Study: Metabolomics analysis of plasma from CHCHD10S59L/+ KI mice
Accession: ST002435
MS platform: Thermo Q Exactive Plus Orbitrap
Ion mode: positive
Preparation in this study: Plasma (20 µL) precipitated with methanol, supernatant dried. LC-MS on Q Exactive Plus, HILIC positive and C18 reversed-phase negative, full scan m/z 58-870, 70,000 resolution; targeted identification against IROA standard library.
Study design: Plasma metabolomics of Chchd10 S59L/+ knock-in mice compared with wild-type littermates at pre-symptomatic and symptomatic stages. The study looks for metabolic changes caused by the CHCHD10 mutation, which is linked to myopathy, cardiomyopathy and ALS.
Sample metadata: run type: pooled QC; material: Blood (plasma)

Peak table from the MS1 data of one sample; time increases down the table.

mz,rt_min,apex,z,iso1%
210.113,1.69,2.2e6,1,14
136.062,1.69,8.8e5,-,-
351.192,1.69,7.7e5,-,-
287.161,1.69,6.8e5,-,-
175.076,1.69,5.9e5,-,-
193.086,1.69,4.5e5,-,-
208.065,1.70,6.2e5,-,-
129.066,1.70,9.5e5,-,-
147.077,1.70,5.6e5,-,-
132.066,1.70,6.1e5,-,-
76.040,1.71,2.2e6,-,-
204.124,1.71,1.2e6,-,-
147.081,1.71,6.5e5,-,-
114.055,1.71,1.1e6,-,-
165.091,1.71,7.1e5,-,-
147.085,1.71,4.7e5,-,-
194.048,1.71,4.3e5,-,-
123.070,1.71,4.1e5,-,-
199.181,1.72,1.1e6,-,-
218.139,1.72,1.1e6,-,-
188.075,1.72,9.1e5,-,-
130.050,1.72,5.1e5,-,-
242.187,1.72,4.2e5,-,-
182.154,1.72,4.2e5,-,-
355.224,1.72,2.7e6,1,22
121.065,1.72,4.9e5,-,-
187.145,1.74,2.1e6,-,-
138.092,1.74,6.2e5,-,-
102.056,1.74,5.3e5,-,-
225.124,1.74,4.0e5,-,-
123.081,1.75,1.9e6,-,-
168.102,1.75,1.7e6,-,-
297.145,1.75,4.4e5,-,-
259.108,1.76,2.5e6,1,16
151.076,1.76,1.6e6,-,-
216.124,1.76,4.8e5,-,-
116.046,1.76,2.5e6,-,-
253.165,1.76,5.5e5,-,-
124.113,1.77,2.5e6,-,-
153.041,1.77,2.0e6,1,7
210.161,1.77,1.2e6,-,-
485.291,1.77,9.9e5,1,47
310.239,1.77,4.8e5,-,-
157.086,1.77,1.5e6,1,10
151.097,1.78,2.2e6,-,-
485.291,1.78,1.1e6,-,-
210.161,1.78,9.8e5,-,-
338.343,1.78,6.2e5,-,-
298.275,1.78,5.8e5,-,-
294.244,1.78,5.6e5,-,-
279.233,1.78,5.3e5,-,-
502.318,1.78,4.4e5,-,-
281.268,1.78,4.1e5,-,-
140.107,1.79,4.2e5,-,-
273.181,1.80,4.8e5,-,-
269.096,1.80,4.3e5,-,-
273.145,1.81,1.5e6,-,-
279.135,1.81,6.6e5,-,-
266.114,1.82,1.2e6,-,-
126.055,1.82,6.2e5,-,-
162.076,1.83,1.6e6,-,-
183.077,1.83,5.2e5,-,-
223.053,1.84,9.5e5,-,-
185.165,1.85,4.6e5,-,-
195.077,1.86,4.9e5,-,-
150.128,1.86,5.4e5,-,-
402.133,1.86,5.4e5,-,-
296.259,1.87,2.4e6,1,19
485.291,1.87,7.7e5,-,-
332.332,1.87,6.3e5,-,-
210.161,1.87,5.7e5,-,-
759.516,1.87,5.3e5,1,58
337.261,1.87,4.0e5,-,-
139.123,1.87,6.5e5,-,-
111.092,1.87,4.5e5,-,-
196.126,1.87,8.9e5,-,-
133.086,1.89,7.2e5,-,-
93.045,1.89,5.1e5,-,-
140.054,1.89,5.1e5,-,-
102.067,1.89,1.1e6,-,-
268.176,1.89,5.1e5,-,-
89.060,1.90,7.0e5,-,-
86.097,1.90,5.0e5,-,-
63.045,1.90,4.2e5,-,-
220.097,1.91,2.0e6,1,14
485.291,1.91,8.5e5,1,40
286.177,1.91,6.5e5,-,-
304.301,1.92,2.7e6,1,25
62.044,1.92,1.7e6,-,-
130.062,1.92,7.9e5,-,-
230.139,1.92,5.4e5,-,-
711.073,1.93,2.3e6,-,-
62.038,1.93,1.2e6,-,-
297.263,1.93,4.3e5,-,-
361.232,1.94,4.9e5,1,18
236.084,1.94,4.0e5,-,-
320.138,1.94,4.9e5,-,-
471.269,1.95,8.0e5,-,-
259.166,1.95,1.0e6,1,13
173.067,1.96,1.4e6,-,-
417.258,1.96,1.0e6,-,-
104.108,1.96,8.2e5,-,-
415.243,1.96,5.4e5,-,-
172.097,1.96,2.9e6,1,9
296.259,1.97,2.8e6,1,18
188.129,1.97,1.4e6,-,-
280.264,1.97,1.1e6,-,-
485.291,1.97,7.5e5,-,-
338.343,1.97,4.9e5,-,-
298.275,1.97,4.2e5,-,-
337.261,1.97,4.2e5,-,-
294.244,1.97,4.0e5,-,-
136.112,1.98,1.1e6,-,-
403.243,1.98,5.3e5,-,-
255.098,1.98,5.2e5,-,-
469.253,1.98,4.5e5,1,32
377.227,1.99,1.0e6,1,26
220.089,1.99,8.4e5,-,-
347.216,1.99,5.8e5,1,26
138.055,1.99,4.0e5,-,-
378.165,2.01,1.1e6,1,28
145.050,2.01,7.2e5,-,-
499.058,2.01,2.7e6,-,-
713.070,2.01,2.7e6,1,17
448.052,2.01,2.3e6,-,-
336.054,2.01,2.3e6,-,-
497.061,2.01,2.0e6,-,-
177.044,2.01,1.9e6,-,-
501.055,2.01,1.9e6,-,-
179.041,2.01,1.8e6,-,-
342.045,2.01,1.7e6,-,-
285.048,2.01,1.5e6,-,-
393.052,2.01,1.4e6,-,-
391.055,2.01,1.2e6,-,-
442.061,2.01,1.2e6,-,-
717.064,2.01,1.2e6,-,-
709.076,2.01,1.1e6,-,-
450.049,2.01,1.0e6,-,-
287.045,2.01,9.8e5,-,-
283.051,2.01,8.6e5,-,-
503.052,2.01,8.4e5,-,-
495.064,2.01,6.4e5,-,-
395.049,2.01,6.0e5,-,-
181.038,2.01,5.8e5,-,-
389.057,2.01,5.5e5,-,-
719.061,2.01,4.8e5,-,-
552.061,2.01,4.7e5,-,-
368.426,2.02,8.1e5,1,23
417.222,2.02,2.0e6,1,27
212.113,2.03,8.0e5,-,-
391.206,2.03,7.5e5,1,26
389.227,2.03,5.6e5,1,31
97.029,2.03,5.3e5,-,-
85.029,2.03,8.3e5,-,-
500.306,2.03,2.0e6,1,25
517.332,2.03,1.1e6,1,27
434.268,2.03,6.7e5,1,30
204.087,2.03,4.5e5,-,-
482.295,2.04,1.7e6,1,33
410.268,2.04,1.2e6,1,25
309.112,2.04,4.3e5,-,-
393.241,2.04,7.5e5,1,20
127.039,2.04,4.8e5,-,-
245.077,2.05,2.5e6,1,11
209.056,2.05,2.4e6,-,-
95.086,2.05,1.2e6,-,-
236.092,2.05,1.0e6,-,-
432.241,2.05,8.5e5,-,-
179.046,2.05,7.5e5,-,-
438.299,2.05,7.0e5,-,-
253.094,2.05,6.2e5,-,-
301.119,2.05,5.8e5,1,24
258.171,2.05,5.4e5,-,-
126.022,2.05,4.6e5,-,-
121.029,2.05,4.4e5,-,-
285.084,2.05,2.1e6,-,-
118.066,2.05,1.2e6,-,-
431.099,2.05,8.7e5,1,28
246.134,2.05,5.6e5,-,-
270.120,2.05,5.5e5,-,-
136.014,2.05,5.3e5,-,-
111.081,2.05,4.3e5,-,-
216.087,2.05,4.2e5,-,-
136.112,2.06,2.3e6,1,13
264.040,2.06,2.2e6,-,-
119.086,2.06,1.8e6,-,-
215.153,2.06,1.2e6,-,-
227.103,2.06,5.7e5,-,-
431.238,2.06,2.9e6,-,-
118.087,2.06,2.4e6,-,-
88.076,2.06,1.4e6,-,-
172.147,2.06,1.1e6,-,-
152.107,2.06,8.4e5,-,-
532.315,2.06,6.0e5,-,-
268.176,2.06,4.2e5,-,-
155.107,2.07,3.1e6,-,-
180.102,2.07,2.3e6,1,15
443.234,2.07,1.6e6,1,30
67.055,2.07,5.6e5,-,-
325.213,2.07,4.9e5,-,-
339.229,2.07,1.1e6,1,26
231.171,2.07,8.8e5,-,-
221.034,2.07,8.0e5,-,-
357.239,2.07,7.1e5,-,-
279.138,2.07,7.1e5,-,-
225.160,2.07,6.7e5,-,-
306.122,2.07,6.3e5,-,-
227.176,2.07,6.2e5,-,-
95.086,2.07,1.6e6,-,-
126.128,2.07,1.2e6,-,-
177.091,2.07,8.2e5,-,-
256.092,2.07,7.0e5,-,-
272.161,2.07,6.5e5,-,-
245.150,2.07,5.7e5,-,-
110.097,2.07,4.2e5,-,-
74.097,2.08,1.7e6,-,-
323.234,2.08,8.5e5,-,-
212.129,2.08,8.0e5,-,-
240.171,2.08,7.3e5,-,-
173.118,2.08,8.7e5,-,-
143.082,2.08,5.2e5,-,-
151.097,2.08,5.0e5,-,-
284.207,2.09,1.6e6,-,-
321.218,2.09,5.5e5,-,-
259.129,2.09,2.0e6,-,-
427.304,2.09,8.2e5,1,25
71.086,2.09,4.1e5,-,-
160.097,2.10,1.1e6,-,-
177.112,2.10,5.8e5,-,-
89.060,2.10,5.5e5,-,-
85.102,2.10,4.2e5,-,-
296.259,2.11,2.7e6,-,-
336.229,2.11,1.5e6,1,24
280.264,2.11,1.4e6,-,-
311.234,2.11,1.3e6,-,-
104.108,2.11,8.3e5,-,-
129.066,2.11,7.6e5,-,-
341.244,2.11,7.3e5,-,-
265.101,2.11,5.3e5,-,-
338.343,2.11,4.2e5,-,-
304.105,2.11,4.2e5,-,-
369.353,2.11,4.1e5,-,-
83.061,2.11,1.4e6,-,-
482.286,2.11,5.9e5,-,-
417.381,2.11,2.4e6,1,24
271.202,2.11,6.1e5,-,-
497.306,2.11,4.7e5,-,-
561.358,2.11,4.2e5,-,-
133.086,2.12,1.1e6,-,-
150.055,2.12,1.0e6,1,13
195.123,2.12,6.7e5,-,-
168.066,2.12,6.7e5,-,-
89.060,2.12,5.8e5,-,-
142.087,2.12,4.0e5,-,-
528.345,2.13,5.6e5,1,45
462.268,2.13,1.8e6,1,35
516.363,2.13,9.8e5,-,-
273.181,2.14,4.3e5,-,-
515.316,2.14,4.2e5,-,-
115.051,2.15,7.9e5,-,-
301.177,2.15,2.8e6,1,14
363.211,2.15,2.0e6,1,23
378.210,2.15,1.4e6,-,-
204.069,2.15,1.1e6,-,-
244.264,2.15,1.0e6,-,-
216.123,2.15,8.9e5,-,-
163.076,2.15,6.9e5,-,-
390.221,2.15,5.7e5,-,-
177.132,2.15,5.2e5,-,-
445.254,2.15,4.7e5,-,-
142.095,2.15,9.0e5,-,-
326.379,2.15,5.2e5,-,-
470.397,2.15,4.2e5,-,-
315.135,2.16,5.6e5,1,27
153.091,2.16,5.2e5,-,-
283.112,2.16,4.9e5,-,-
172.097,2.16,4.7e5,-,-
266.114,2.17,2.3e6,-,-
97.065,2.17,2.2e6,1,10
442.292,2.17,1.8e6,1,27
151.062,2.17,7.6e5,-,-
299.197,2.17,5.9e5,-,-
355.224,2.17,4.4e5,1,27
419.238,2.18,4.8e5,-,-
159.102,2.18,4.6e5,-,-
230.248,2.18,4.5e5,-,-
172.206,2.19,7.0e5,-,-
291.065,2.19,6.7e5,-,-
159.121,2.20,5.2e5,-,-
373.195,2.20,4.1e5,-,-
118.087,2.21,2.8e6,-,-
108.045,2.21,1.0e6,-,-
123.081,2.21,9.2e5,-,-
177.066,2.21,7.9e5,-,-
403.206,2.22,2.1e6,1,26
395.401,2.23,1.1e6,1,29
392.201,2.23,1.0e6,-,-
496.274,2.23,8.9e5,-,-
360.123,2.23,6.1e5,-,-
423.217,2.23,8.2e5,-,-
112.113,2.24,7.6e5,-,-
514.285,2.24,2.8e6,1,31
285.218,2.24,9.0e5,-,-
311.234,2.24,8.3e5,-,-
151.031,2.24,7.7e5,-,-
508.258,2.24,4.7e5,1,47
163.031,2.24,2.3e6,-,-
189.047,2.24,2.1e6,1,14
208.070,2.24,1.3e6,-,-
166.087,2.24,9.3e5,-,-
399.205,2.24,6.2e5,-,-
141.010,2.24,6.2e5,-,-
100.040,2.24,4.3e5,-,-
531.311,2.25,2.2e6,1,32
165.028,2.25,8.0e5,-,-
494.813,2.25,4.4e5,-,-
165.010,2.25,1.6e6,1,11
239.078,2.25,9.0e5,-,-
114.092,2.25,8.8e5,-,-
441.228,2.25,6.4e5,-,-
363.184,2.25,6.1e5,-,-
138.995,2.25,5.5e5,-,-
128.062,2.25,5.2e5,-,-
166.042,2.26,1.9e6,1,15
357.213,2.26,7.6e5,-,-
139.123,2.26,5.9e5,-,-
115.054,2.26,5.5e5,-,-
180.066,2.26,2.4e6,-,-
165.047,2.26,9.6e5,-,-
256.104,2.26,7.3e5,-,-
184.986,2.27,5.6e5,-,-
172.061,2.27,4.9e5,-,-
168.039,2.27,6.8e5,-,-
362.199,2.27,6.5e5,-,-
109.032,2.27,4.0e5,-,-
118.087,2.28,3.1e6,-,-
183.113,2.28,1.8e6,-,-
437.232,2.28,4.1e5,-,-
158.137,2.28,1.2e6,-,-
190.071,2.28,9.5e5,-,-
207.150,2.28,8.8e5,-,-
130.050,2.28,8.3e5,-,-
151.112,2.28,6.0e5,-,-
361.195,2.28,2.3e6,-,-
296.259,2.28,9.2e5,-,-
284.296,2.28,5.3e5,-,-
88.076,2.29,1.5e6,-,-
224.173,2.29,4.6e5,-,-
141.111,2.30,6.0e5,-,-
291.244,2.30,1.2e6,1,19
185.165,2.30,4.8e5,-,-
144.066,2.31,1.6e6,-,-
393.222,2.31,4.5e5,-,-
379.195,2.31,2.6e6,1,18
105.070,2.31,5.1e5,-,-
287.197,2.32,8.0e5,-,-
530.342,2.32,1.9e6,1,39
356.255,2.32,6.1e5,-,-
254.187,2.32,7.9e5,-,-
328.234,2.33,9.4e5,-,-
259.166,2.33,1.6e6,-,-
268.105,2.34,6.3e5,-,-
151.112,2.35,8.1e5,-,-
389.191,2.35,6.5e5,-,-
376.125,2.35,4.4e5,-,-
293.096,2.35,4.2e5,-,-
430.390,2.35,1.0e6,-,-
222.122,2.36,4.5e5,-,-
115.054,2.36,4.9e5,-,-
174.055,2.36,4.6e5,-,-
137.027,2.36,4.1e5,-,-
405.222,2.36,1.8e6,-,-
106.087,2.36,1.7e6,-,-
264.121,2.36,1.5e6,-,-
284.179,2.36,1.2e6,-,-
214.254,2.36,9.3e5,-,-
243.123,2.36,8.0e5,-,-
246.098,2.36,6.2e5,-,-
402.186,2.36,5.8e5,-,-
236.138,2.36,5.6e5,-,-
416.202,2.36,5.6e5,-,-
224.172,2.36,4.4e5,-,-
264.109,2.37,2.3e6,1,12
152.057,2.37,1.1e6,-,-
168.139,2.37,1.1e6,-,-
267.132,2.37,7.3e5,-,-
438.094,2.37,5.6e5,-,-
269.089,2.37,4.1e5,-,-
166.073,2.37,1.8e6,-,-
233.064,2.37,6.2e5,-,-
314.197,2.37,5.7e5,-,-
196.134,2.38,1.1e6,-,-
468.228,2.38,8.8e5,1,25
221.166,2.38,6.3e5,-,-
179.107,2.38,4.3e5,-,-
406.225,2.38,4.3e5,-,-
298.115,2.38,1.6e6,-,-
219.077,2.38,1.1e6,-,-
133.102,2.38,9.4e5,-,-
398.101,2.38,5.7e5,-,-
